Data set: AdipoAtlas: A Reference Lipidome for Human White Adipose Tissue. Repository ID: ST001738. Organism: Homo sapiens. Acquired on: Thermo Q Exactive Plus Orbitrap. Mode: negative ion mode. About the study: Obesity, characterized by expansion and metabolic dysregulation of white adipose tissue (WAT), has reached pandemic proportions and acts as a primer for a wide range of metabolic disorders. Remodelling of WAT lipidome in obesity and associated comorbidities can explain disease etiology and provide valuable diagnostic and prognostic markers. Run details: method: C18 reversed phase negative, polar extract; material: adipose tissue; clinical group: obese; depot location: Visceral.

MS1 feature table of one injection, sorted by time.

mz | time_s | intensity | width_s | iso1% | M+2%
762.529 | 947 | 8.5e4 | 15 | 52 | -
239.949 | 947 | 3.8e4 | 42 | - | -
1175.776 | 947 | 1.7e5 | 11 | 83 | 38
894.548 | 948 | 6.8e4 | 25 | - | -
216.937 | 949 | 5.3e4 | 19 | - | -
256.955 | 950 | 9.8e4 | 60 | - | -
221.025 | 950 | 7.4e4 | 61 | - | -
310.931 | 951 | 7.4e5 | 6 | - | -
205.014 | 951 | 1.0e5 | 10 | - | -
895.552 | 952 | 3.9e4 | 19 | - | -
204.017 | 952 | 7.4e4 | 10 | - | -
869.536 | 952 | 5.0e4 | 17 | - | -
158.975 | 953 | 9.7e5 | 11 | - | -
105.017 | 953 | 1.1e5 | 19 | - | -
519.386 | 953 | 2.4e5 | 8 | 37 | 7
591.348 | 953 | 5.6e4 | 10 | 48 | -
801.549 | 954 | 2.6e5 | 17 | 26 | -
625.449 | 954 | 7.6e4 | 7 | 35 | -
812.545 | 954 | 6.0e4 | 16 | - | -
736.493 | 954 | 5.2e4 | 11 | - | -
104.021 | 954 | 5.0e4 | 13 | - | -
404.882 | 954 | 4.6e4 | 17 | - | -
518.390 | 954 | 6.9e4 | 9 | - | -
265.875 | 954 | 4.2e4 | 95 | - | -
136.863 | 955 | 9.0e5 | 578 | - | -
586.505 | 955 | 1.7e5 | 12 | 26 | -
576.477 | 955 | 4.2e4 | 9 | - | -
138.860 | 956 | 1.7e5 | 365 | - | -
115.021 | 957 | 5.5e4 | 42 | - | -
1068.668 | 957 | 9.8e4 | 9 | 67 | 19
100.904 | 958 | 1.8e5 | 431 | - | -
810.541 | 958 | 4.0e4 | 9 | - | -
876.521 | 959 | 2.1e5 | 11 | - | -
1012.496 | 959 | 6.1e4 | 11 | - | -
945.512 | 959 | 5.9e4 | 13 | - | -
808.534 | 961 | 5.3e5 | 12 | 39 | -
944.509 | 961 | 1.2e5 | 10 | - | -
204.124 | 961 | 6.9e4 | 22 | - | -
798.505 | 961 | 5.6e4 | 10 | - | -
870.505 | 961 | 4.3e4 | 10 | 52 | -
879.571 | 961 | 3.9e4 | 17 | - | -
100.905 | 962 | 2.5e5 | 464 | - | -
668.456 | 962 | 5.5e4 | 6 | 44 | -
210.884 | 962 | 4.4e4 | 18 | - | -
116.921 | 962 | 1.0e5 | 34 | - | -
165.979 | 963 | 1.5e5 | 24 | - | -
622.466 | 963 | 8.9e4 | 10 | 44 | -
136.872 | 963 | 8.6e4 | 7 | - | -
402.885 | 963 | 6.7e4 | 191 | - | -
170.833 | 963 | 4.1e4 | 6 | - | -
544.450 | 963 | 1.0e6 | 8 | 35 | 28
137.024 | 963 | 7.4e4 | 39 | - | -
938.492 | 963 | 4.2e4 | 11 | - | -
591.329 | 963 | 4.1e4 | 12 | - | -
178.865 | 963 | 3.8e4 | 7 | - | -
115.921 | 964 | 7.4e5 | 34 | - | -
571.469 | 964 | 5.0e5 | 11 | 32 | -
159.975 | 964 | 1.5e5 | 32 | - | -
134.875 | 964 | 8.3e4 | 6 | - | -
124.991 | 964 | 4.5e4 | 11 | - | -
856.532 | 964 | 4.1e4 | 6 | 54 | -
158.975 | 964 | 1.1e6 | 11 | - | -
226.966 | 964 | 1.1e6 | 4 | - | -
100.933 | 964 | 6.0e5 | 21 | - | -
294.953 | 964 | 3.7e5 | 194 | 13 | 16
139.007 | 964 | 3.4e5 | 21 | - | -
739.540 | 964 | 2.7e5 | 16 | - | -
249.978 | 964 | 1.4e5 | 22 | - | -
101.934 | 964 | 8.7e4 | 19 | - | -
265.148 | 964 | 7.8e4 | 12 | - | -
144.904 | 964 | 7.5e4 | 9 | - | -
156.981 | 964 | 7.1e4 | 28 | - | -
146.901 | 964 | 7.1e4 | 7 | - | -
190.890 | 964 | 6.1e4 | 3 | - | -
531.238 | 964 | 4.7e4 | 6 | - | -
325.184 | 964 | 4.2e4 | 11 | - | -
311.169 | 964 | 3.9e4 | 11 | - | -
180.973 | 965 | 7.5e5 | 352 | 3 | -
310.931 | 965 | 7.5e5 | 6 | - | -
788.545 | 965 | 2.3e5 | 9 | 44 | -
333.898 | 965 | 9.6e4 | 9 | 36 | -
841.520 | 965 | 6.7e4 | 11 | - | -
663.536 | 965 | 5.8e4 | 6 | 43 | -
784.550 | 965 | 5.7e4 | 10 | 47 | -
188.894 | 965 | 5.3e4 | 8 | - | -
250.965 | 965 | 4.8e4 | 6 | - | -
266.910 | 965 | 3.8e4 | 10 | - | -
227.967 | 966 | 1.5e5 | 8 | 19 | -
130.983 | 966 | 1.1e5 | 10 | - | -
227.969 | 966 | 4.7e4 | 8 | - | -
154.923 | 966 | 4.4e4 | 16 | - | -
146.961 | 966 | 2.1e5 | 885 | - | -
228.963 | 966 | 1.6e5 | 9 | - | -
157.012 | 966 | 1.6e5 | 47 | - | -
190.928 | 966 | 1.1e5 | 11 | - | -
112.988 | 966 | 5.7e4 | 9 | - | -
837.548 | 966 | 4.8e4 | 11 | - | -
178.949 | 967 | 9.6e4 | 804 | - | -
309.174 | 967 | 4.5e4 | 13 | - | -
814.560 | 967 | 4.4e4 | 10 | - | -
112.940 | 967 | 4.4e4 | 11 | - | -
198.922 | 967 | 9.3e4 | 10 | - | -
896.587 | 967 | 7.3e4 | 8 | 60 | -
156.929 | 967 | 5.7e4 | 8 | - | -
842.525 | 967 | 3.8e4 | 12 | - | -
570.466 | 968 | 1.2e6 | 11 | - | -
597.485 | 968 | 5.5e5 | 11 | 37 | -
747.520 | 968 | 4.8e5 | 9 | 45 | 10
572.463 | 968 | 3.4e5 | 11 | 45 | 8
788.523 | 968 | 1.8e5 | 10 | 47 | -
514.275 | 968 | 1.2e5 | 16 | - | -
810.527 | 968 | 1.2e5 | 8 | 54 | -
836.544 | 968 | 1.1e5 | 9 | - | -
802.538 | 968 | 9.6e4 | 8 | - | -
154.933 | 968 | 9.1e4 | 9 | - | -
597.305 | 968 | 7.3e4 | 12 | - | -
200.919 | 968 | 5.6e4 | 9 | - | -
853.580 | 968 | 4.5e4 | 10 | - | -
387.114 | 968 | 4.1e4 | 12 | - | -
1013.498 | 968 | 4.1e4 | 10 | - | -
298.980 | 968 | 3.8e4 | 17 | - | -
110.943 | 969 | 7.3e4 | 11 | - | -
757.522 | 969 | 4.1e4 | 12 | - | -
599.491 | 969 | 4.9e4 | 8 | - | -
723.509 | 969 | 4.4e4 | 12 | - | -
147.066 | 969 | 4.0e4 | 19 | - | -
768.518 | 969 | 4.0e4 | 9 | - | -
887.671 | 969 | 3.8e4 | 12 | - | -
760.558 | 970 | 3.4e5 | 11 | 48 | 14
974.603 | 970 | 1.8e5 | 10 | - | -
146.961 | 970 | 1.7e5 | 5 | - | -
532.353 | 970 | 1.2e5 | 8 | 29 | -
580.470 | 970 | 1.1e5 | 6 | - | -
580.519 | 970 | 6.0e4 | 11 | - | -
746.543 | 970 | 4.7e4 | 13 | - | -
575.356 | 970 | 4.5e4 | 11 | - | -
443.247 | 970 | 3.7e4 | 8 | - | -
117.000 | 971 | 1.3e5 | 10 | - | -
254.990 | 971 | 4.4e4 | 18 | - | -
850.560 | 971 | 8.2e5 | 12 | 48 | 15
128.035 | 971 | 9.0e4 | 17 | - | -
606.491 | 971 | 8.6e4 | 8 | 55 | -
876.576 | 971 | 7.7e4 | 15 | 67 | -
777.527 | 971 | 7.4e4 | 16 | - | -
707.487 | 971 | 7.0e4 | 10 | 57 | -
209.095 | 971 | 5.0e4 | 13 | - | -
624.521 | 971 | 5.0e4 | 9 | 49 | -
662.477 | 971 | 4.6e4 | 11 | 39 | -
803.542 | 971 | 4.5e4 | 10 | - | -
163.005 | 971 | 4.2e4 | 5 | - | -
116.004 | 971 | 4.0e4 | 9 | - | -
737.537 | 972 | 4.7e5 | 13 | 47 | -
721.502 | 972 | 4.5e5 | 12 | 44 | -
531.349 | 972 | 3.9e5 | 8 | - | -
687.542 | 972 | 2.8e5 | 13 | 52 | 11
750.575 | 972 | 2.7e5 | 12 | 14 | 15
648.482 | 972 | 1.7e5 | 10 | 40 | -
451.292 | 972 | 1.6e5 | 18 | - | -
547.322 | 972 | 1.5e5 | 17 | 37 | -
786.529 | 972 | 1.4e5 | 10 | - | -
806.534 | 972 | 1.3e5 | 10 | - | -
752.524 | 972 | 1.2e5 | 7 | - | -
860.609 | 972 | 1.0e5 | 7 | 65 | -
584.489 | 972 | 1.0e5 | 8 | 39 | -
751.562 | 972 | 1.0e5 | 7 | 38 | -
530.353 | 972 | 1.0e5 | 8 | - | -
293.176 | 972 | 9.9e4 | 39 | - | -
814.539 | 972 | 9.3e4 | 12 | - | -
756.518 | 972 | 9.1e4 | 11 | - | -
975.606 | 972 | 8.5e4 | 11 | - | -
528.463 | 972 | 7.5e4 | 8 | - | -
918.548 | 972 | 7.3e4 | 16 | - | -
764.555 | 972 | 7.0e4 | 13 | 46 | -
100.738 | 972 | 6.5e4 | 8 | - | -
720.497 | 972 | 5.3e4 | 15 | - | -
515.278 | 972 | 4.5e4 | 14 | - | -
545.346 | 972 | 4.5e4 | 11 | - | -
108.935 | 972 | 2.8e5 | 94 | - | -
534.487 | 972 | 1.8e5 | 10 | 40 | -
110.934 | 972 | 1.4e5 | 262 | - | -
152.925 | 972 | 1.2e5 | 16 | - | -
782.534 | 972 | 1.1e5 | 12 | 58 | -
146.938 | 973 | 1.2e5 | 11 | - | -
694.472 | 973 | 5.9e4 | 12 | 37 | -
102.949 | 973 | 4.7e4 | 10 | - | -
799.527 | 974 | 1.0e5 | 16 | - | -
787.532 | 974 | 8.2e4 | 8 | - | -
526.447 | 974 | 3.9e4 | 11 | - | -
812.545 | 974 | 8.9e4 | 8 | 49 | -
807.538 | 975 | 5.6e4 | 10 | - | -
134.866 | 975 | 1.1e6 | 13 | - | -
750.508 | 975 | 2.3e5 | 9 | 50 | -
788.553 | 975 | 2.2e5 | 10 | 51 | -
1450.132 | 975 | 1.9e5 | 10 | 82 | -
776.523 | 975 | 1.4e5 | 17 | - | -
753.527 | 975 | 4.9e4 | 9 | - | -
844.549 | 975 | 4.0e4 | 6 | - | -
818.562 | 975 | 4.0e4 | 15 | - | -
800.529 | 975 | 3.8e4 | 14 | - | -
100.905 | 976 | 2.4e5 | 9 | - | -
